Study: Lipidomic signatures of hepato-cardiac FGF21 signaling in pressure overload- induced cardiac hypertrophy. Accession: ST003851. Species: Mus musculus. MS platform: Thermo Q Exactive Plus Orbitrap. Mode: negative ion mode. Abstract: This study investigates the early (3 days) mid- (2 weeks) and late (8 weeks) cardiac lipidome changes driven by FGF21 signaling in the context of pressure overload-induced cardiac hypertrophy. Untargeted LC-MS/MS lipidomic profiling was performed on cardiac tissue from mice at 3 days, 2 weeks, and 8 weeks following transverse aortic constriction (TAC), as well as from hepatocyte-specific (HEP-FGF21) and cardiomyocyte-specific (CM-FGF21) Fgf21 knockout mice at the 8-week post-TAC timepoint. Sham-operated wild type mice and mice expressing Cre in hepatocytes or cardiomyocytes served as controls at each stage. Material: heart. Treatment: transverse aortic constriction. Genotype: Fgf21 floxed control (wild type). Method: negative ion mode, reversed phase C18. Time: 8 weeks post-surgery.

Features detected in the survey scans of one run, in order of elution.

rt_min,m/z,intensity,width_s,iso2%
7.27,600.5215,1.1e5,4,-
7.27,925.4531,1.0e5,7,-
7.27,212.8449,8.2e4,15,-
7.27,341.0042,8.0e4,28,-
7.27,159.0551,7.8e4,41,-
7.27,515.0514,6.5e4,7,-
7.27,896.5718,6.3e4,4,-
7.27,423.0081,6.1e4,7,-
7.29,781.5025,2.7e5,9,-
7.29,211.8462,7.2e4,18,-
7.29,180.9886,6.1e4,9,-
7.29,792.5466,6.0e4,5,-
7.30,954.4035,1.8e5,7,39
7.30,180.8549,1.7e5,14,-
7.30,212.9973,7.1e4,27,-
7.30,1000.4266,6.1e4,10,-
7.32,848.5814,2.9e5,12,13
7.32,214.8507,1.6e5,13,-
7.32,201.8791,1.0e5,21,-
7.32,747.6179,9.3e4,10,-
7.32,507.0279,7.1e4,9,-
7.32,289.0117,6.3e4,28,-
7.32,365.0246,6.2e4,12,-
7.32,519.0271,6.2e4,7,-
7.32,267.0097,6.1e4,7,-
7.34,159.9776,8.5e4,25,-
7.34,204.8781,8.3e4,35,-
7.36,840.4494,4.1e5,8,22
7.36,176.8583,1.8e5,15,-
7.36,916.4053,8.7e4,6,-
7.36,915.4045,7.0e4,6,-
7.37,178.8577,4.3e5,15,-
7.37,159.8926,4.2e5,21,-
7.37,158.8918,2.9e5,8,-
7.37,888.4501,2.5e5,8,36
7.37,870.4604,2.3e5,7,-
7.37,179.8590,2.2e5,19,-
7.37,182.8555,2.1e5,16,-
7.37,206.8499,1.8e5,27,-
7.37,840.5172,1.6e5,10,-
